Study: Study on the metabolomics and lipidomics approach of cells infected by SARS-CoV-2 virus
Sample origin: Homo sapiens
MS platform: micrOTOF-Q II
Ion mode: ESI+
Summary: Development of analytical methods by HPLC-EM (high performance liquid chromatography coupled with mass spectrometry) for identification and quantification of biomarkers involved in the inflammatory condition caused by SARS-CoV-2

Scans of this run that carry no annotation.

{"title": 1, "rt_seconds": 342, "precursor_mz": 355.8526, "peakList": [[120.077, 10000], [110.072, 7397], [103.056, 3008], [262.144, 2966], [333.661, 2399], [93.041, 1951], [276.134, 1748], [351.150, 1504], [84.074, 1342], [234.011, 1342], [341.193, 1301], [140.086, 1260], [257.134, 1179], [330.204, 1179], [311.024, 1138], [331.120, 1097], [285.263, 1016], [337.155, 1016], [131.071, 813]]}

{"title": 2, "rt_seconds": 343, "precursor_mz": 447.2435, "peakList": [[110.064, 10000], [428.717, 3447], [336.661, 3276], [399.687, 3162], [402.208, 2815], [128.075, 2759], [319.219, 2644], [330.672, 2644], [349.015, 2585], [431.185, 2471], [97.088, 2356], [111.086, 2299], [313.124, 2299], [346.013, 2299], [360.035, 2299], [370.315, 2299], [105.058, 2241], [130.115, 2241], [347.030, 2241], [356.221, 2241], [410.222, 2241], [252.167, 2184]]}

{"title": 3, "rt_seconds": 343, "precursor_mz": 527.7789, "peakList": [[509.248, 10000], [486.204, 7778], [416.196, 7271], [112.109, 5859], [345.998, 5654], [441.750, 5557], [387.188, 5254], [114.038, 5151], [460.878, 4949], [332.038, 4849], [470.735, 4749], [311.697, 4546], [337.666, 4546], [476.879, 4546], [525.196, 4546], [304.032, 4443], [99.087, 4343], [355.073, 4343], [517.294, 4343], [115.070, 4243], [267.169, 4243], [120.078, 4141]]}

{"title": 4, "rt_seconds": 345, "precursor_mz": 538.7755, "peakList": [[102.052, 10000], [129.101, 9761], [346.010, 9229], [120.084, 5835], [347.008, 4226], [460.362, 3928], [498.231, 3809], [109.062, 3452], [345.005, 3333], [265.216, 3154], [502.218, 3154], [536.756, 3154], [367.700, 3035], [292.103, 2976], [302.031, 2976], [323.212, 2976], [375.674, 2976], [338.203, 2917], [281.890, 2856], [344.067, 2856], [313.156, 2678], [132.977, 2620]]}

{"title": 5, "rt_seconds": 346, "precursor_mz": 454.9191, "peakList": [[120.082, 10000], [129.100, 6147], [309.150, 4741], [365.167, 4592], [416.231, 4221], [130.099, 3853], [337.178, 3777], [384.651, 3555], [427.289, 3408], [276.167, 3259], [285.196, 3259], [139.078, 3186], [398.359, 3110], [251.114, 3037], [389.248, 2888], [119.078, 2815], [125.072, 2815], [267.179, 2815], [167.098, 2742], [283.021, 2742], [110.066, 2666], [329.952, 2666]]}

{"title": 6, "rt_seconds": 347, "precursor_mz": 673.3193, "peakList": [[331.052, 10000], [531.323, 5858], [659.327, 5657], [471.208, 5151], [578.260, 5050], [600.282, 4849], [557.870, 4748], [264.134, 4544], [121.044, 4443], [269.148, 4443], [557.738, 4343], [293.118, 4242], [383.956, 4242], [549.726, 4142], [129.090, 4041], [299.153, 4041], [504.378, 4041], [510.302, 4041], [368.156, 3940], [360.146, 3836], [558.291, 3836], [339.861, 3736]]}

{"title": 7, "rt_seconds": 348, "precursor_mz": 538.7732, "peakList": [[120.077, 10000], [302.023, 9902], [129.103, 4536], [104.048, 4243], [110.073, 4194], [401.204, 3611], [531.259, 3123], [530.737, 3074], [286.165, 2878], [466.900, 2781], [349.654, 2732], [115.074, 2537], [293.707, 2537], [106.046, 2488], [535.718, 2488], [122.087, 2439], [307.036, 2341], [432.265, 2341], [497.289, 2292], [333.237, 2244], [417.963, 2244], [98.966, 2195]]}

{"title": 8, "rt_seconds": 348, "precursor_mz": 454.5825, "peakList": [[120.075, 10000], [103.059, 1910], [442.504, 1910], [324.186, 1835], [312.169, 1722], [91.058, 1610], [304.001, 1573], [402.155, 1573], [269.142, 1536], [317.184, 1498], [413.248, 1461], [417.221, 1461], [339.043, 1423], [416.247, 1423], [414.196, 1385], [427.186, 1385], [440.236, 1385], [128.074, 1311], [439.214, 1311], [387.249, 1161], [276.146, 1124], [409.027, 1124]]}

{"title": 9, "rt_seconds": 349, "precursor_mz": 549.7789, "peakList": [[346.007, 10000], [110.072, 4072], [549.781, 3999], [347.013, 2368], [302.019, 2216], [112.099, 1740], [324.137, 1560], [111.070, 906], [296.141, 843], [344.017, 655], [130.065, 637], [322.112, 619], [453.172, 538], [387.269, 520], [302.121, 502], [472.778, 484], [329.151, 475], [328.138, 466], [547.262, 439], [513.137, 431], [140.066, 421], [454.742, 413]]}

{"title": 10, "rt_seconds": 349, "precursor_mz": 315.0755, "peakList": [[102.088, 10000], [111.071, 4008], [269.939, 2246], [103.045, 2203], [120.078, 1894], [112.078, 1850], [147.121, 1807], [123.126, 1761], [97.071, 1630], [271.055, 1410], [291.002, 1322], [183.163, 793], [131.045, 529]]}

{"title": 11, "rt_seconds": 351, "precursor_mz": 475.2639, "peakList": [[357.722, 10000], [358.229, 1562], [413.898, 1335], [459.257, 1207], [345.999, 1094], [415.733, 1051], [112.102, 810], [110.076, 795], [127.081, 795], [302.025, 781], [320.679, 781], [358.732, 781], [468.733, 767], [116.087, 753], [157.128, 753], [281.199, 739], [393.211, 724], [471.412, 724], [411.210, 710], [342.001, 696], [282.176, 682], [359.086, 654]]}

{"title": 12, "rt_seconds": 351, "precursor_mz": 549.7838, "peakList": [[346.006, 10000], [110.071, 3455], [347.004, 2659], [324.147, 2419], [302.021, 1782], [112.100, 1080], [296.168, 1062], [344.001, 748], [93.043, 619], [538.748, 600], [435.189, 554], [361.240, 526], [453.195, 517], [421.151, 471], [116.983, 462], [440.208, 453], [451.180, 453], [130.998, 443], [146.082, 416], [499.254, 416], [540.781, 416], [519.237, 397]]}

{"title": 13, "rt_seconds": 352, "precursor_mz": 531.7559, "peakList": [[523.247, 10000], [347.006, 6959], [384.191, 6862], [120.071, 6667], [311.194, 5980], [266.125, 5683], [99.096, 5390], [439.680, 5390], [440.704, 5293], [523.732, 5098], [115.079, 4902], [362.948, 4902], [513.294, 4801], [284.114, 4703], [345.325, 4703], [487.264, 4703], [331.658, 4410], [354.116, 4313], [97.034, 4215], [307.174, 4018], [507.313, 4018], [185.096, 3921]]}

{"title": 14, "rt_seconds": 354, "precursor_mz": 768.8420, "peakList": [[768.852, 10000], [445.253, 3477], [645.328, 3318], [460.160, 1860], [646.326, 1523], [758.409, 1295], [574.300, 1279], [120.074, 1093], [102.050, 970], [428.211, 662], [313.127, 658], [446.249, 654], [295.109, 650], [633.210, 605], [760.341, 597], [388.210, 581], [354.173, 569], [274.104, 565], [759.416, 524], [632.197, 500], [314.184, 475], [121.081, 471]]}

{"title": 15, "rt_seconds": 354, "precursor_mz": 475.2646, "peakList": [[357.717, 10000], [358.219, 2202], [102.049, 1639], [358.723, 1523], [411.209, 1293], [114.094, 883], [415.224, 820], [110.071, 768], [407.254, 756], [282.164, 717], [424.242, 717], [415.318, 692], [324.196, 679], [115.108, 627], [413.889, 615], [319.690, 602], [459.283, 589], [129.106, 576], [299.671, 576], [414.234, 576], [433.756, 576], [97.066, 551]]}

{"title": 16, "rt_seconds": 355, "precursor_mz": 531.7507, "peakList": [[347.010, 10000], [402.216, 4854], [95.050, 4633], [112.086, 4266], [522.766, 4045], [285.049, 3824], [521.782, 3749], [453.252, 3603], [159.007, 3528], [305.152, 3528], [104.053, 3309], [190.101, 3309], [314.190, 3234], [347.157, 3234], [120.083, 3161], [102.056, 3088], [489.232, 3088], [124.110, 3015], [348.125, 3015], [408.052, 2940], [97.082, 2867], [284.074, 2867]]}

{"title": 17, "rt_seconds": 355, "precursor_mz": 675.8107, "peakList": [[645.333, 10000], [675.815, 8218], [574.290, 5107], [274.100, 4744], [446.143, 4170], [102.049, 4138], [603.769, 2961], [120.077, 2810], [646.335, 2688], [445.242, 2537], [575.215, 2175], [293.125, 2145], [661.302, 2085], [446.259, 1934], [487.019, 1843], [312.138, 1722], [461.168, 1722], [311.083, 1571], [428.137, 1571], [103.057, 1541], [565.220, 1541], [339.101, 1481]]}

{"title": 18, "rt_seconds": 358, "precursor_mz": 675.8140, "peakList": [[645.324, 10000], [675.804, 6724], [445.246, 6343], [120.074, 6309], [331.048, 5923], [293.113, 4634], [129.093, 4077], [132.066, 3694], [103.055, 3135], [593.224, 2683], [576.273, 2405], [333.033, 2334], [631.330, 2334], [446.249, 2056], [574.293, 1951], [646.327, 1881], [410.133, 1812], [647.360, 1812], [428.138, 1742], [457.921, 1742], [604.773, 1742], [302.093, 1672]]}

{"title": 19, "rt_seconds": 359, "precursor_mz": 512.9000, "peakList": [[445.242, 10000], [446.258, 2832], [388.231, 2544], [120.076, 2389], [136.075, 1656], [294.143, 1465], [331.206, 1406], [412.210, 1387], [119.072, 1176], [293.118, 1137], [99.051, 1098], [360.134, 1098], [389.225, 1060], [115.084, 1041], [262.240, 1041], [403.171, 1041], [434.179, 1041], [369.175, 983], [429.161, 983], [155.053, 906], [123.096, 886], [346.001, 886]]}

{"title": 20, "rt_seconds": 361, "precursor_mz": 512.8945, "peakList": [[445.249, 10000], [120.081, 5825], [388.224, 3350], [141.057, 2822], [129.095, 2271], [103.053, 1858], [295.097, 1812], [460.201, 1790], [492.276, 1720], [346.006, 1582], [169.087, 1514], [475.318, 1422], [274.104, 1354], [446.248, 1354], [109.095, 1331], [278.691, 1331], [133.102, 1284], [323.159, 1284], [454.444, 1238], [491.285, 1193], [116.065, 1169], [478.210, 1169]]}

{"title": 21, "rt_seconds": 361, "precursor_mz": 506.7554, "peakList": [[104.049, 10000], [405.217, 8584], [350.699, 8384], [129.106, 7881], [102.053, 7578], [301.148, 7578], [496.890, 6265], [428.224, 5859], [122.090, 5757], [440.159, 5654], [392.658, 5454], [344.216, 5254], [369.204, 5254], [497.777, 5254], [112.069, 5151], [106.055, 4749], [99.048, 4646], [346.003, 4646], [402.757, 4646], [387.252, 4443], [478.247, 4443], [272.131, 4243]]}

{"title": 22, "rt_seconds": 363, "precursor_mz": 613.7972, "peakList": [[531.243, 10000], [416.231, 9536], [120.077, 9434], [329.190, 5435], [110.075, 4795], [532.249, 4768], [115.078, 4539], [409.189, 3564], [267.120, 3333], [272.170, 2563], [554.259, 2563], [302.140, 2487], [103.049, 2256], [285.122, 2179], [602.789, 2179], [597.269, 2102], [382.194, 2051], [330.207, 2025], [286.141, 1974], [399.224, 1974], [414.163, 1897], [295.104, 1820]]}

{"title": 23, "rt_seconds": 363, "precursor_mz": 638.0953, "peakList": [[293.095, 10000], [132.064, 2312], [294.096, 1019], [110.063, 871], [114.053, 519], [606.271, 493], [346.025, 372], [287.183, 365], [488.752, 359], [519.904, 352], [419.158, 340], [122.074, 327], [127.093, 327], [353.092, 327], [379.181, 327], [139.078, 307], [376.238, 307], [316.168, 295], [113.060, 288], [270.105, 288], [192.049, 275], [286.165, 275]]}

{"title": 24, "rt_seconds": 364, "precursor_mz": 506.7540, "peakList": [[129.098, 10000], [102.052, 5391], [371.172, 3108], [502.259, 2961], [387.185, 2427], [488.776, 2427], [391.216, 2330], [465.024, 2330], [499.761, 2330], [104.052, 2281], [315.132, 2233], [423.232, 2233], [344.129, 2185], [103.037, 2136], [308.177, 2087], [401.195, 2087], [329.212, 2039], [475.315, 2039], [497.781, 1990], [147.114, 1893], [477.309, 1893], [482.252, 1893]]}

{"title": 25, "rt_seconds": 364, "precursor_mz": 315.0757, "peakList": [[98.041, 10000], [91.042, 8892], [123.114, 8892], [127.082, 8333], [289.073, 7779], [119.062, 7225], [297.053, 7036], [227.933, 3705], [268.155, 2964], [96.129, 1111]]}

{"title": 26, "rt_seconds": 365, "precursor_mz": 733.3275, "peakList": [[293.089, 10000], [645.352, 5063], [445.251, 3540], [120.082, 3042], [389.119, 2544], [346.002, 2369], [733.324, 2245], [646.348, 2169], [110.068, 2119], [561.180, 1721], [323.096, 1696], [638.311, 1547], [160.066, 1497], [371.192, 1471], [562.201, 1471], [314.183, 1447], [556.274, 1421], [330.104, 1322], [352.168, 1322], [132.055, 1272], [404.188, 1247], [426.742, 1247]]}

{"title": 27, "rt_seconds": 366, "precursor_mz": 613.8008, "peakList": [[110.068, 10000], [416.223, 9014], [120.078, 7373], [531.246, 5142], [329.196, 3779], [327.240, 1937], [602.785, 1823], [330.188, 1501], [417.237, 1475], [603.788, 1428], [517.737, 1421], [603.296, 1375], [115.085, 1313], [588.794, 1247], [323.141, 1207], [567.276, 1160], [267.116, 1140], [157.137, 1119], [533.252, 1113], [553.260, 1032], [399.212, 1012], [409.191, 938]]}

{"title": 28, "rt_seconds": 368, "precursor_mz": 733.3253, "peakList": [[733.330, 10000], [293.094, 9272], [645.329, 6216], [574.282, 5210], [120.068, 3784], [445.254, 2881], [575.289, 2708], [112.090, 2639], [102.053, 2534], [371.221, 2153], [390.144, 2048], [301.103, 1805], [646.287, 1771], [257.186, 1666], [88.030, 1493], [623.775, 1459], [315.094, 1423], [359.139, 1423], [482.997, 1423], [157.059, 1389], [249.117, 1389], [409.146, 1389]]}

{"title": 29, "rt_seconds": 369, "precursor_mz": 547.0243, "peakList": [[110.072, 10000], [419.243, 2700], [394.243, 2576], [412.246, 2512], [464.210, 2040], [281.165, 1281], [538.329, 1281], [395.231, 1268], [299.161, 1256], [415.196, 1169], [120.073, 1132], [396.240, 1119], [499.738, 1094], [436.231, 1082], [500.229, 1008], [346.015, 995], [367.232, 995], [300.183, 970], [366.217, 920], [312.163, 895], [420.250, 870], [413.236, 858]]}

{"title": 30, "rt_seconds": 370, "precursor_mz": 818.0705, "peakList": [[110.065, 10000], [645.823, 3960], [732.527, 3892], [716.335, 3757], [329.198, 3289], [429.038, 3289], [521.193, 3154], [382.260, 3088], [511.209, 3020], [293.108, 2954], [330.173, 2954], [109.068, 2886], [409.193, 2886], [442.161, 2886], [486.221, 2886], [662.086, 2886], [278.129, 2751], [321.139, 2751], [747.375, 2686], [474.702, 2617], [569.261, 2551], [692.362, 2551]]}

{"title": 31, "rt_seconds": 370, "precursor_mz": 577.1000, "peakList": [[110.077, 10000], [419.238, 8027], [464.206, 6772], [554.823, 5918], [127.082, 5381], [136.076, 5337], [350.155, 4485], [555.325, 3992], [310.134, 3945], [500.239, 3811], [492.235, 3586], [415.191, 3408], [498.266, 3408], [498.803, 3318], [575.319, 3184], [349.702, 2690], [443.990, 2556], [305.145, 2466], [382.670, 2422], [348.135, 2288], [100.098, 2197], [141.093, 2197]]}

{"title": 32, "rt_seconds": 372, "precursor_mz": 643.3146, "peakList": [[110.070, 10000], [580.267, 2634], [401.199, 2314], [102.051, 1995], [514.283, 1693], [625.316, 1683], [451.238, 1433], [582.273, 1243], [322.183, 1140], [314.160, 984], [383.180, 941], [129.059, 916], [120.077, 898], [365.194, 881], [497.264, 872], [305.164, 847], [581.272, 847], [93.042, 803], [272.157, 768], [478.276, 717], [434.190, 639], [565.260, 630]]}

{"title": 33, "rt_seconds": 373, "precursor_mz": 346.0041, "peakList": [[112.096, 10000], [302.019, 9814], [258.031, 3525], [111.090, 2966], [303.023, 2537], [99.943, 2351], [97.074, 1437], [99.089, 1008], [95.062, 952], [159.996, 952], [157.010, 914], [116.941, 895], [154.964, 895], [263.049, 840], [98.079, 821], [117.063, 802], [125.982, 765], [128.984, 709], [101.952, 690], [96.055, 653], [120.095, 653], [126.982, 634]]}

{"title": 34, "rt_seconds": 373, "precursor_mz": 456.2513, "peakList": [[110.070, 10000], [421.250, 4807], [396.209, 3804], [120.077, 2505], [299.178, 2487], [398.230, 2413], [280.161, 2395], [329.685, 1755], [422.259, 1737], [285.147, 1719], [401.186, 1609], [322.183, 1554], [452.267, 1225], [381.178, 1078], [373.185, 1060], [445.173, 1005], [103.046, 987], [169.098, 969], [414.249, 951], [282.185, 933], [343.021, 933], [438.236, 933]]}

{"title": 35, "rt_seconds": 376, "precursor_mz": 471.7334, "peakList": [[110.070, 10000], [324.141, 2423], [296.152, 1517], [453.190, 819], [328.138, 786], [454.185, 759], [278.124, 712], [130.059, 638], [391.153, 577], [325.137, 564], [342.651, 550], [120.047, 510], [95.054, 503], [132.103, 503], [436.187, 497], [261.112, 450], [111.067, 443], [288.134, 436], [379.195, 410], [93.044, 403], [292.141, 396], [298.119, 389]]}

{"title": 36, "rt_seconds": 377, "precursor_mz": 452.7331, "peakList": [[263.136, 10000], [375.158, 3708], [312.667, 2664], [358.144, 2008], [115.081, 1606], [408.240, 1499], [112.085, 1459], [120.077, 1405], [370.195, 1259], [401.194, 1218], [438.233, 1138], [104.066, 1004], [264.178, 950], [416.223, 897], [103.066, 857], [299.216, 857], [391.151, 790], [123.079, 776], [396.230, 776], [350.173, 750], [420.170, 736], [355.703, 723]]}

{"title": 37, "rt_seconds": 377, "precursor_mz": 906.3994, "peakList": [[377.154, 10000], [492.160, 8960], [116.079, 8125], [401.202, 8125], [587.251, 8125], [114.055, 7290], [260.104, 6875], [353.253, 6040], [633.272, 5835], [648.023, 5625], [404.186, 5415], [502.046, 5210], [319.176, 5000], [719.816, 5000], [497.585, 4583], [160.148, 4375], [350.088, 3333], [356.653, 2917], [356.093, 2708], [323.876, 2500], [742.575, 2291], [269.156, 1875]]}

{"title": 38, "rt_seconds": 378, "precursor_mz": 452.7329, "peakList": [[263.136, 10000], [350.172, 3223], [264.145, 2440], [375.159, 2118], [120.075, 1957], [112.087, 1656], [358.124, 1416], [351.194, 1289], [113.096, 1059], [126.057, 955], [376.170, 909], [322.662, 851], [361.200, 840], [312.672, 817], [322.174, 806], [97.069, 794], [323.211, 748], [251.139, 737], [340.173, 725], [288.160, 690], [98.060, 668], [443.186, 645]]}

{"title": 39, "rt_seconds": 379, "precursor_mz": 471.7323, "peakList": [[110.070, 10000], [324.139, 4658], [453.190, 1316], [296.138, 1170], [93.038, 858], [132.093, 850], [297.128, 763], [325.138, 720], [279.128, 712], [454.186, 662], [306.114, 625], [436.190, 603], [111.063, 545], [130.060, 545], [404.172, 545], [329.210, 494], [363.154, 494], [169.079, 487], [458.702, 480], [85.038, 472], [383.199, 443], [407.162, 443]]}

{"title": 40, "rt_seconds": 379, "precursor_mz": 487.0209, "peakList": [[110.071, 10000], [136.073, 3215], [375.229, 2915], [338.176, 1886], [451.261, 1611], [376.229, 1329], [131.079, 1188], [130.081, 1179], [380.138, 1138], [320.186, 1105], [260.205, 980], [437.166, 980], [468.247, 955], [129.096, 822], [426.282, 814], [279.099, 797], [107.044, 748], [381.229, 739], [368.684, 714], [339.227, 681], [419.175, 673], [474.270, 665]]}

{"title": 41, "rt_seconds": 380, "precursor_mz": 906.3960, "peakList": [[359.156, 10000], [713.040, 8184], [622.234, 7271], [263.143, 6968], [760.383, 6514], [110.065, 6211], [333.330, 5908], [369.178, 5757], [854.084, 5757], [372.155, 5605], [695.346, 5454], [351.133, 5303], [835.922, 5303], [358.144, 5151], [326.126, 5000], [417.677, 4849], [591.274, 4849], [665.354, 4849], [286.172, 4697], [364.174, 4697], [520.939, 4697], [278.100, 4395]]}

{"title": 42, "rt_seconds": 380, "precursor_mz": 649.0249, "peakList": [[110.068, 10000], [129.099, 8594], [346.019, 4595], [643.029, 4541], [439.233, 4487], [349.015, 4270], [136.076, 4163], [611.349, 4055], [649.026, 3567], [609.350, 3513], [575.319, 3459], [296.168, 3298], [302.140, 3298], [533.964, 3135], [311.222, 3081], [423.407, 3027], [451.247, 2974], [260.218, 2864], [382.224, 2864], [315.197, 2810], [555.292, 2810], [270.151, 2756]]}

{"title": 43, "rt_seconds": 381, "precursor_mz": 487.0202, "peakList": [[110.069, 10000], [131.082, 1908], [136.070, 1750], [93.038, 1694], [409.206, 1605], [260.192, 1504], [481.308, 1357], [460.269, 1133], [437.169, 1122], [424.771, 1066], [423.267, 1010], [95.048, 988], [311.232, 965], [387.243, 931], [279.146, 909], [375.231, 898], [251.151, 887], [329.714, 831], [129.092, 808], [452.251, 808], [420.166, 786], [339.213, 741]]}

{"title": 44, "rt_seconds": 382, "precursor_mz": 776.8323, "peakList": [[480.249, 10000], [120.077, 5225], [497.206, 3164], [684.330, 3105], [333.195, 2717], [741.298, 2598], [316.148, 2299], [334.192, 2268], [611.252, 2239], [383.186, 2150], [685.362, 2119], [354.171, 1970], [686.344, 1970], [768.678, 1821], [611.500, 1791], [584.356, 1642], [288.181, 1553], [640.955, 1553], [452.199, 1522], [328.091, 1493], [310.072, 1462], [371.087, 1462]]}

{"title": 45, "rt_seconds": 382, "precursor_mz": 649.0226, "peakList": [[110.065, 10000], [111.073, 3003], [339.217, 2607], [293.094, 2573], [474.288, 2344], [345.996, 2278], [321.226, 2178], [338.177, 2178], [129.088, 1947], [474.850, 1881], [136.084, 1815], [383.180, 1749], [421.477, 1617], [550.298, 1584], [361.127, 1552], [363.095, 1552], [133.028, 1519], [329.728, 1519], [251.127, 1486], [144.070, 1453], [448.225, 1453], [152.076, 1420]]}

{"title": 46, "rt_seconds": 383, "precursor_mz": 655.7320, "peakList": [[110.070, 10000], [263.137, 3521], [540.258, 3313], [539.925, 2251], [120.086, 1881], [488.259, 1816], [466.234, 1785], [312.150, 1736], [488.550, 1656], [635.765, 1624], [401.712, 1479], [601.265, 1464], [489.275, 1431], [287.141, 1270], [306.120, 1270], [356.134, 1222], [600.751, 1222], [332.139, 1190], [577.264, 1141], [464.200, 1125], [588.247, 1125], [315.082, 1110]]}

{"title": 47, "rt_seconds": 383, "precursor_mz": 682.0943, "peakList": [[110.069, 10000], [315.076, 5327], [555.309, 5327], [350.147, 4385], [541.312, 4058], [263.136, 3894], [127.087, 3811], [554.851, 3811], [111.062, 3606], [271.186, 3564], [498.286, 3564], [115.083, 3525], [311.150, 3525], [470.261, 3525], [479.231, 3484], [577.244, 3362], [540.266, 3237], [310.138, 3196], [498.789, 3196], [293.121, 3074], [464.207, 2910], [469.772, 2827]]}

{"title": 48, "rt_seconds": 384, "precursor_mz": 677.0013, "peakList": [[412.252, 10000], [110.069, 7559], [299.164, 6377], [395.230, 4846], [367.240, 3169], [331.046, 2822], [322.161, 2186], [394.218, 2040], [540.250, 1731], [263.148, 1621], [280.168, 1476], [281.210, 1439], [350.157, 1384], [127.091, 1311], [253.090, 1311], [464.212, 1311], [621.296, 1311], [421.188, 1257], [116.068, 1221], [539.910, 1221], [264.128, 1184], [332.131, 1184]]}

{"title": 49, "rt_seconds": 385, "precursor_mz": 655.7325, "peakList": [[110.068, 10000], [263.132, 2844], [539.923, 2295], [539.582, 2197], [350.145, 1855], [464.217, 1758], [577.273, 1440], [488.221, 1343], [540.287, 1306], [111.070, 1233], [488.566, 1208], [505.308, 1147], [466.243, 1086], [600.775, 1038], [426.265, 1025], [281.080, 964], [112.085, 940], [312.147, 903], [407.303, 879], [326.135, 842], [116.063, 830], [421.190, 793]]}

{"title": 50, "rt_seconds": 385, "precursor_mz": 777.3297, "peakList": [[685.356, 10000], [120.071, 9917], [497.191, 9746], [333.194, 9663], [480.253, 8320], [481.263, 6387], [334.188, 6221], [337.141, 5967], [91.053, 5713], [566.290, 4790], [740.295, 4622], [380.135, 4453], [273.954, 4202], [366.145, 4119], [294.117, 3865], [523.210, 3865], [586.014, 3696], [629.345, 3613], [338.168, 3530], [340.126, 3530], [413.297, 3445], [436.998, 3445]]}

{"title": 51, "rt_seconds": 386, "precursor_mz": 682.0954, "peakList": [[110.069, 10000], [539.913, 6797], [540.841, 3848], [554.830, 3821], [367.219, 3567], [498.811, 3230], [350.139, 2922], [498.288, 2698], [155.076, 2247], [577.265, 2135], [563.275, 2079], [127.080, 2051], [431.233, 1967], [111.089, 1938], [541.323, 1770], [555.827, 1714], [315.067, 1686], [283.181, 1658], [631.883, 1630], [540.262, 1602], [603.841, 1602], [336.169, 1545]]}

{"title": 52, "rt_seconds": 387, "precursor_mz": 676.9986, "peakList": [[110.069, 10000], [412.253, 5962], [299.173, 4082], [367.233, 3975], [395.235, 2717], [350.144, 1927], [264.132, 1609], [281.160, 1381], [352.135, 1381], [293.095, 1335], [394.250, 1260], [464.231, 1199], [129.059, 1183], [577.258, 1183], [621.274, 1183], [353.116, 1154], [310.142, 1138], [127.088, 1093], [524.229, 1062], [564.270, 1002], [114.052, 986], [312.138, 971]]}

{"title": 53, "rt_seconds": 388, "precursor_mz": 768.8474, "peakList": [[768.842, 10000], [645.333, 8257], [320.117, 3589], [445.250, 3135], [313.118, 2856], [646.334, 2822], [293.104, 2683], [319.146, 2578], [376.163, 2474], [371.193, 2264], [331.191, 2230], [116.075, 2125], [372.174, 2125], [296.180, 2091], [574.279, 2091], [370.185, 2056], [284.208, 1951], [751.726, 1951], [120.087, 1881], [110.058, 1847], [127.082, 1847], [230.133, 1847]]}

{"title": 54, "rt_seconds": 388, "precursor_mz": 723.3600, "peakList": [[367.223, 10000], [310.136, 5913], [691.017, 5225], [110.082, 3320], [402.222, 3198], [451.192, 3076], [129.091, 3037], [592.299, 3037], [396.218, 2632], [266.133, 2590], [661.302, 2590], [347.039, 2469], [368.251, 2469], [113.101, 2307], [647.021, 2307], [365.203, 2186], [540.640, 2146], [395.230, 2106], [450.545, 2106], [302.019, 2064], [350.001, 2064], [478.239, 1984]]}

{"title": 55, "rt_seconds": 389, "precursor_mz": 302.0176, "peakList": [[164.977, 10000], [295.756, 9780], [255.122, 9131], [131.094, 7827], [91.053, 7607], [130.920, 7173], [284.986, 7173], [118.063, 5869], [279.072, 3696]]}

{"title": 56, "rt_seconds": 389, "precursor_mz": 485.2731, "peakList": [[110.069, 10000], [407.246, 4019], [402.224, 3271], [320.171, 2742], [375.221, 2585], [299.169, 2461], [157.131, 2180], [107.063, 2087], [341.195, 2087], [424.807, 1869], [98.020, 1714], [408.235, 1714], [308.142, 1589], [136.074, 1558], [339.718, 1526], [348.141, 1526], [265.187, 1433], [117.065, 1401], [367.978, 1401], [452.298, 1371], [301.162, 1339], [381.238, 1339]]}

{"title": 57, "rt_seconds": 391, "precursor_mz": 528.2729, "peakList": [[110.069, 10000], [437.210, 1499], [132.098, 1029], [138.066, 905], [408.190, 719], [251.142, 710], [450.731, 701], [120.047, 665], [306.102, 657], [520.248, 657], [111.059, 621], [397.183, 603], [396.696, 533], [346.007, 523], [339.142, 515], [472.257, 506], [357.761, 497], [377.165, 488], [394.208, 488], [296.145, 470], [374.176, 470], [302.012, 453]]}

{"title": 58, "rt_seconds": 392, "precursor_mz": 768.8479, "peakList": [[445.257, 10000], [645.330, 7459], [331.122, 7117], [320.125, 6440], [285.123, 5763], [759.399, 5677], [461.169, 4831], [574.289, 4831], [115.073, 4744], [633.199, 4744], [278.076, 4575], [294.101, 4575], [372.114, 4492], [486.295, 4492], [448.153, 4406], [473.265, 4406], [632.796, 4406], [347.247, 4323], [426.248, 4323], [457.713, 4323], [529.923, 4150], [127.052, 4068]]}

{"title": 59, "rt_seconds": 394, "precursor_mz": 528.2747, "peakList": [[110.071, 10000], [130.059, 1166], [132.092, 1094], [406.192, 995], [397.191, 704], [441.213, 569], [437.226, 526], [348.704, 519], [111.104, 512], [252.154, 497], [353.668, 476], [328.651, 441], [452.204, 441], [392.685, 434], [379.173, 412], [384.676, 405], [120.051, 398], [385.728, 391], [399.673, 384], [251.150, 377], [433.719, 377], [374.682, 355]]}

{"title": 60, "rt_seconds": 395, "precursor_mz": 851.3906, "peakList": [[345.188, 10000], [343.149, 6699], [524.297, 6699], [692.883, 5898], [471.201, 5698], [586.270, 5400], [395.188, 5298], [369.109, 5098], [338.667, 4800], [344.169, 4500], [586.783, 4299], [506.229, 4199], [216.058, 4099], [370.984, 4099], [406.151, 4099], [551.331, 4099], [129.098, 3999], [437.183, 3999], [691.258, 3899], [692.398, 3899], [386.161, 3799], [399.191, 3799]]}
